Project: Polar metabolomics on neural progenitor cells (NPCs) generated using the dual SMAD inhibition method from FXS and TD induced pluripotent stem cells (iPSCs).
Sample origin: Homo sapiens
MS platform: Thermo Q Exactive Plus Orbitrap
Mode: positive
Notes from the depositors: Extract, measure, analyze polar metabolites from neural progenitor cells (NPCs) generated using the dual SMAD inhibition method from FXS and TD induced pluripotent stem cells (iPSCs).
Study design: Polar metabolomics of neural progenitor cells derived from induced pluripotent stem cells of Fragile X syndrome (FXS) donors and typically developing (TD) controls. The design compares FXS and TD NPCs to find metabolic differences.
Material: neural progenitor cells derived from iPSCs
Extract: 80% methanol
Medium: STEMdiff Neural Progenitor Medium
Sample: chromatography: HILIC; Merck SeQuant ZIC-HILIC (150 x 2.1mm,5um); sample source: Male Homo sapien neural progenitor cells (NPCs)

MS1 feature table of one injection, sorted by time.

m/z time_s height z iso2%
73.790 492 6.6e5 - -
156.065 492 6.2e5 - -
125.071 492 5.9e5 - -
542.068 492 5.4e5 - -
210.072 492 4.7e5 - -
367.150 492 4.1e5 - -
293.146 492 3.5e5 - -
337.097 492 2.8e5 - -
95.013 492 2.3e5 - -
85.029 493 6.4e5 - -
79.042 493 3.1e5 - -
83.672 493 2.4e5 - -
279.066 493 1.9e5 - -
220.081 495 4.5e5 - -
122.072 495 3.7e5 - -
88.113 495 2.9e5 - -
85.042 496 4.2e5 - -
345.213 496 3.6e5 - -
203.223 496 2.4e5 - -
147.020 498 6.0e5 - -
84.042 498 5.7e5 - -
289.187 498 3.9e5 - -
225.054 498 3.5e5 - -
272.172 498 3.3e5 - -
190.108 498 2.2e5 - -
244.165 499 3.1e5 - -
250.051 499 3.1e5 - -
85.077 499 2.4e5 - -
381.079 499 2.3e5 - -
177.025 500 4.0e5 - -
415.144 500 2.9e5 - -
136.087 500 2.0e5 - -
120.081 500 1.9e5 - -
317.095 500 1.1e5 - -
116.034 502 5.3e5 - -
130.775 502 1.7e5 - -
172.112 502 1.3e5 - -
139.087 502 1.1e5 - -
134.081 502 1.1e5 - -
352.055 503 5.7e5 - -
212.053 503 4.7e5 - -
204.134 503 3.8e5 - -
233.077 503 2.0e5 - -
117.074 503 1.6e5 - -
163.098 503 1.5e5 - -
143.082 503 1.4e5 - -
170.092 503 1.3e5 - -
238.092 503 1.1e5 - -
105.070 503 8.8e4 - -
659.140 505 6.4e5 - -
235.129 505 4.2e5 - -
246.181 505 3.7e5 - -
111.056 505 3.3e5 - -
202.180 505 2.0e5 - -
681.119 505 1.8e5 - -
339.264 505 1.8e5 - -
408.050 505 1.7e5 - -
278.135 505 1.6e5 - -
183.102 505 1.5e5 - -
72.045 505 1.4e5 - -
220.118 505 1.2e5 - -
175.098 505 1.2e5 - -
138.102 505 9.8e4 - -
168.077 505 9.4e4 - -
653.123 506 2.5e5 - -
131.162 506 2.4e5 - -
116.062 506 1.0e5 - -
149.071 506 8.2e4 - -
276.155 507 2.1e5 - -
480.209 507 1.7e5 - -
349.117 507 1.5e5 - -
89.071 507 1.3e5 - -
218.114 507 1.3e5 - -
386.068 509 6.0e5 - -
76.022 509 3.0e5 - -
361.172 509 2.3e5 - -
393.108 509 1.7e5 - -
380.241 509 1.2e5 - -
141.051 509 1.0e5 - -
200.201 509 9.4e4 - -
162.022 510 6.1e5 - -
77.022 510 4.6e5 - -
334.106 510 3.9e5 - -
76.022 510 3.6e5 - -
291.064 510 3.6e5 - -
290.080 510 2.8e5 - -
245.059 510 2.6e5 - -
142.032 510 2.5e5 - -
305.481 510 2.4e5 - -
310.739 510 2.1e5 - -
116.017 510 1.5e5 - -
159.149 510 1.2e5 - -
193.134 510 1.1e5 - -
153.102 510 8.2e4 - -
141.102 510 7.3e4 - -
194.084 512 3.2e5 - -
154.017 512 2.8e5 - -
100.022 512 2.3e5 - -
310.734 512 2.3e5 - -
145.097 512 2.1e5 - -
161.096 512 2.0e5 - -
284.196 512 1.7e5 - -
109.101 512 1.4e5 - -
240.181 512 1.4e5 - -
237.164 512 1.3e5 - -
145.134 512 1.2e5 - -
137.071 512 1.1e5 - -
302.135 513 6.0e5 - -
519.179 513 5.9e5 1 -
372.151 513 3.1e5 - -
122.081 513 2.8e5 - -
384.115 513 2.7e5 - -
73.077 513 2.5e5 - -
163.133 513 1.9e5 - -
172.116 513 1.8e5 - -
101.060 513 1.7e5 - -
311.164 513 1.4e5 - -
220.133 513 1.3e5 - -
182.165 513 1.3e5 - -
301.186 513 1.2e5 - -
212.164 513 1.2e5 - -
252.107 514 5.9e5 - -
425.145 514 5.0e5 - -
81.045 514 3.1e5 - -
477.113 514 3.0e5 - -
568.185 514 2.9e5 - -
194.118 514 2.0e5 - -
85.042 514 1.8e5 - -
163.075 514 1.8e5 - -
266.123 516 4.3e5 - -
118.066 517 4.9e5 - -
100.051 517 4.0e5 - -
118.065 517 3.5e5 - -
179.064 517 3.2e5 - -
148.939 517 2.6e5 - -
118.048 517 1.8e5 - -
97.992 517 1.6e5 - -
340.028 519 4.0e5 - -
250.093 519 3.2e5 - -
174.076 519 2.2e5 - -
171.153 519 1.9e5 - -
118.055 519 1.8e5 - -
263.049 520 6.5e5 - -
198.053 520 5.6e5 - -
91.055 520 2.8e5 - -
403.084 520 2.3e5 - -
115.087 520 1.7e5 - -
184.682 521 4.0e5 - -
198.037 521 3.3e5 - -
178.123 521 3.2e5 - -
443.134 521 2.4e5 - -
91.784 523 2.9e5 - -
183.468 523 2.8e5 - -
166.026 524 5.8e5 - -
135.048 524 2.3e5 - -
207.059 526 4.7e5 - -
592.161 526 4.0e5 - -
140.011 526 3.8e5 - -
81.045 526 2.3e5 - -
264.054 526 2.1e5 - -
367.120 527 5.8e5 - -
469.657 527 4.8e5 - -
297.588 527 3.9e5 - -
405.095 527 3.3e5 - -
159.077 527 2.8e5 - -
74.024 527 2.7e5 - -
80.973 527 2.0e5 - -
176.103 529 5.5e5 - -
286.591 529 3.9e5 - -
125.082 530 3.0e5 - -
184.106 531 3.6e5 - -
116.034 531 3.3e5 - -
407.269 531 2.7e5 - -
125.038 531 2.5e5 - -
98.060 531 2.3e5 - -
339.080 531 2.2e5 - -
124.041 531 1.6e5 - -
184.094 533 4.2e5 - -
378.069 533 3.0e5 - -
302.063 533 2.2e5 - -
128.144 533 1.0e5 - -
336.140 534 5.3e5 - -
284.032 534 4.4e5 - -
173.021 534 4.2e5 - -
265.080 534 3.3e5 - -
235.092 534 2.5e5 - -
183.996 534 2.3e5 - -
228.037 534 2.0e5 - -
262.139 534 1.5e5 - -
284.053 534 1.2e5 - -
244.165 534 8.9e4 - -
358.122 536 4.2e5 - -
611.102 536 2.5e5 - -
365.105 536 2.3e5 - -
263.087 536 7.4e4 - -
271.103 537 2.6e5 - -
290.171 537 1.9e5 - -
246.156 537 1.4e5 - -
285.119 537 1.0e5 - -
491.032 537 9.9e4 - -
